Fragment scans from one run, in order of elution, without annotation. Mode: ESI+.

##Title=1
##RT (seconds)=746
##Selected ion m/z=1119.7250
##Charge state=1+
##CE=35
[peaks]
1026.6189=100.0
602.4601=99.4
1089.0652=59.3
1006.4606=39.3
866.8740=27.2

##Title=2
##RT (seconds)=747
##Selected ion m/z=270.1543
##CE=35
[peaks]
253.0228=100.0

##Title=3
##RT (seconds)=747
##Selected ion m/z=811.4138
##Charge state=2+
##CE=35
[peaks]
736.6397=100.0
680.1251=44.6
788.1815=19.0
1164.5776=14.3
737.5251=14.1
666.1584=11.8
722.6959=10.8
1165.5791=10.6
1065.5002=7.0
681.0482=6.5
1221.5977=5.4
727.7385=5.3
793.9699=4.5
793.2310=4.4
1222.5720=4.2
1066.5293=4.0

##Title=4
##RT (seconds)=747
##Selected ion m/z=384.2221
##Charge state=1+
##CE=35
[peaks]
132.1237=100.0

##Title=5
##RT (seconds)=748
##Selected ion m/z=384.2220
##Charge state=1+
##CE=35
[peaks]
132.1323=100.0

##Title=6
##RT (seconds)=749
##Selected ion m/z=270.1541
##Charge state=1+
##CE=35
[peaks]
253.0189=100.0

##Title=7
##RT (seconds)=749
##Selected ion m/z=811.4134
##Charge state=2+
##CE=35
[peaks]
736.6351=100.0
680.5085=31.7
679.8594=26.3
737.4130=21.9
788.5880=18.3
666.1721=13.4
1164.5514=13.2
1165.5878=9.7
723.1638=8.1
787.8373=6.6
1065.5430=6.5
722.4587=6.3
801.8112=6.0
727.5993=5.6
1066.4645=5.2
793.1720=4.9
1221.5740=4.8
1166.5869=4.8
1222.6453=4.2
793.8814=4.2

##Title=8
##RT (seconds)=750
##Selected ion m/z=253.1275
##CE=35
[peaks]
162.9618=100.0
145.1053=38.7
217.1296=18.8
199.1656=17.0
127.1139=11.1
234.9954=9.0
169.1430=7.0

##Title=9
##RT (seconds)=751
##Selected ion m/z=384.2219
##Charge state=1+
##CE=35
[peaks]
132.0764=100.0

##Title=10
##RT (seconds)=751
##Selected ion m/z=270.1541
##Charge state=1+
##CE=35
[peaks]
252.9892=100.0

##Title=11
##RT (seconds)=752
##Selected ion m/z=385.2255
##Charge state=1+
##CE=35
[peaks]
133.1674=100.0
253.1681=4.9
254.0141=4.5

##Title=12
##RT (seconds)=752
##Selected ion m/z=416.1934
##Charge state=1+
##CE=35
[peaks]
269.1462=100.0
287.0781=50.6
285.1332=48.4
347.8598=9.5
341.2793=8.0
302.8659=8.0
305.0263=6.8
301.3732=5.3
398.2807=5.0
397.4602=5.0
367.2008=4.2

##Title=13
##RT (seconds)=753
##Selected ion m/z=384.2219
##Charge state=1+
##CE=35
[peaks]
132.0868=100.0

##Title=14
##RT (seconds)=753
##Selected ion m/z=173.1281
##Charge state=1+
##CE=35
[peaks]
132.1470=100.0
155.1231=41.6
145.1356=14.6
127.0499=7.6
117.1517=6.8
149.9412=5.3

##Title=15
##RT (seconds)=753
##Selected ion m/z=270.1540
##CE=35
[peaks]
253.0096=100.0

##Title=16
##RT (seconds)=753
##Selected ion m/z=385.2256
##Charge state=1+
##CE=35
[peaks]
132.1306=100.0
270.1696=7.4
253.8788=4.3

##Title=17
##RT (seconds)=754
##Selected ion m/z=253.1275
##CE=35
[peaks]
162.8966=100.0
216.8354=59.3
235.1836=38.4
145.1547=35.6
127.0802=25.9
199.1833=22.6
211.9846=17.2
207.1335=12.7
236.0840=10.6
157.1493=7.7
237.0093=7.1
211.2137=5.5
206.0121=4.7
189.1531=4.7
132.8622=4.3
224.9037=4.1
147.0546=4.1
221.1470=4.0

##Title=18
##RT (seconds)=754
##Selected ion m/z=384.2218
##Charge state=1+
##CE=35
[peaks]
252.9673=100.0
163.1072=13.0
145.1180=8.4
217.0605=7.0
367.0784=5.7
366.3339=5.1
365.3623=4.3

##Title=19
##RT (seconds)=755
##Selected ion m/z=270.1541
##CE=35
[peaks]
252.9416=100.0

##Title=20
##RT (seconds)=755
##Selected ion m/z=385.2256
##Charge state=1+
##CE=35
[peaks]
132.0907=100.0
254.0256=5.7
270.2183=5.6

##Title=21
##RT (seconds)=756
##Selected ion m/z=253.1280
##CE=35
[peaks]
162.9594=100.0
199.0503=53.1
235.0987=50.2
145.1635=46.9
212.0049=32.6
91.0536=24.6
217.0402=23.3
151.1765=20.2
236.9859=20.1
225.1313=15.4
243.8020=7.2
183.1552=5.1
187.9387=4.7
220.8746=4.4
248.9621=4.3

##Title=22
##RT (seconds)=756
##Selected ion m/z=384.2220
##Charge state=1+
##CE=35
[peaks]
132.1245=100.0

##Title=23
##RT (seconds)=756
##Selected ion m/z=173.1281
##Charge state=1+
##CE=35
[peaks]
156.1657=100.0
131.9788=62.6
155.0838=19.2

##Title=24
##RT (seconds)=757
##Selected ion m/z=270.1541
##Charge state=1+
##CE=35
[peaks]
252.9783=100.0

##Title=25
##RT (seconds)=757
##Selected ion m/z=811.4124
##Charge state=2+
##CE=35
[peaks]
736.6609=100.0
680.4507=40.0
737.4568=25.2
679.7530=22.0
1164.5164=17.1
788.1324=15.5
1165.5718=14.7
666.0985=14.1
722.6860=13.6
793.1771=8.0
1222.6104=7.2
727.8529=6.5
801.7562=6.0
1221.7091=6.0
794.0940=5.4
1065.3810=4.9
788.9258=4.8
1066.4114=4.8
994.4582=4.4

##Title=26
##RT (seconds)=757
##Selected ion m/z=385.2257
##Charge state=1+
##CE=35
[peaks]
132.1158=100.0
252.9747=6.0
367.1840=5.3
254.0652=4.9
270.2563=4.7

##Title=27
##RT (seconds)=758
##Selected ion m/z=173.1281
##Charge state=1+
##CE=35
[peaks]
156.1135=100.0
132.0887=59.5
145.1127=5.4

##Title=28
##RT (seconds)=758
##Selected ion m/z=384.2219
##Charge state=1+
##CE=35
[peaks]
132.1366=100.0

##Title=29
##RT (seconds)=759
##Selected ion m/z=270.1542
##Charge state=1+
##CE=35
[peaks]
252.9005=100.0

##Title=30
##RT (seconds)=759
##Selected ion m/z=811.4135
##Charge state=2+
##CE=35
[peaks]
737.0147=100.0
680.1898=47.0
736.2849=27.9
1165.5474=17.2
680.9739=14.7
1164.5242=12.7
788.2736=12.4
722.7344=11.9
666.1898=10.5
789.1080=9.5
728.1607=8.3
1065.5746=8.0
738.0800=6.5
1222.6045=6.3
793.1572=6.2
1066.5383=5.9
1166.4954=5.5
1221.6526=4.7
801.8303=4.4
793.9858=4.3

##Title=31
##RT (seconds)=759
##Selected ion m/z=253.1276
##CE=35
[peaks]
162.9372=100.0
145.1026=31.1
199.1131=21.6
216.8618=14.4
235.2190=14.2
127.0957=14.0
212.0679=7.7
208.2497=6.7
244.1082=5.2
90.8721=4.9
169.1453=4.2

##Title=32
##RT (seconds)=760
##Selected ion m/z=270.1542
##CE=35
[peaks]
252.8889=100.0

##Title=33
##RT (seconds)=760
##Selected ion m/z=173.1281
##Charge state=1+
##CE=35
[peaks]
156.1955=100.0
132.1448=52.7
145.1120=4.2

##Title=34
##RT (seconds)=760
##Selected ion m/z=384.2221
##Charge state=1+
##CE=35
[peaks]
132.1218=100.0

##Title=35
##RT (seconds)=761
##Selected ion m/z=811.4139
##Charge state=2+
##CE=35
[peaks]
736.5851=100.0
680.0709=42.8
788.1931=18.9
737.4350=17.7
1164.5653=14.9
666.0034=11.1
1165.5582=10.5
680.9973=8.4
723.0618=7.4
1221.5776=6.9
722.3991=6.5
801.6972=5.9
1065.4280=5.9
793.2189=5.7
1066.4055=4.4

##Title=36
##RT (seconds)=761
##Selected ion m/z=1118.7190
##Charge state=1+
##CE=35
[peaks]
1078.4719=100.0

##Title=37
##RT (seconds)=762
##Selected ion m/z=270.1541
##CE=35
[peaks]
252.9431=100.0

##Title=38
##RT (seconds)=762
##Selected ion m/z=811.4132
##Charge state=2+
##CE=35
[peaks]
737.0253=100.0
680.1706=58.6
736.3530=46.5
788.1718=20.1
1164.5840=15.8
666.2297=15.3
723.0994=14.6
1165.5571=14.4
680.9686=13.5
1066.4965=7.7
794.1081=7.6
793.1811=7.5
1222.6194=7.3
1065.5542=7.0
728.3165=6.4
722.4075=6.3
1221.6033=5.7
1166.6052=5.0
801.5837=4.9
802.3190=4.8
788.9173=4.8
994.3417=4.3
737.9333=4.2

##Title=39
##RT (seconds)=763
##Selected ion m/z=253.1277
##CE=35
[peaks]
162.9759=100.0
145.0816=35.3
235.1218=19.8
199.0121=16.0
126.8829=13.4
90.8990=11.4
216.9025=10.8
212.1231=6.6
197.1989=4.6
225.2858=4.6
169.0150=4.4
157.1435=4.3
229.8940=4.0

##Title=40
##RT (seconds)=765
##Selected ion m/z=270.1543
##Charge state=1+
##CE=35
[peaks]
253.0389=100.0
252.3674=9.3

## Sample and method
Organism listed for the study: Brassica oleracea var. capitata
Acquired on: LTQ-FT (Thermo Fisher Scientific)
Sample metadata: tissue: leaf; cultivar: Hatukoi; organism: Brassica oleracea var. capitata
Dataset: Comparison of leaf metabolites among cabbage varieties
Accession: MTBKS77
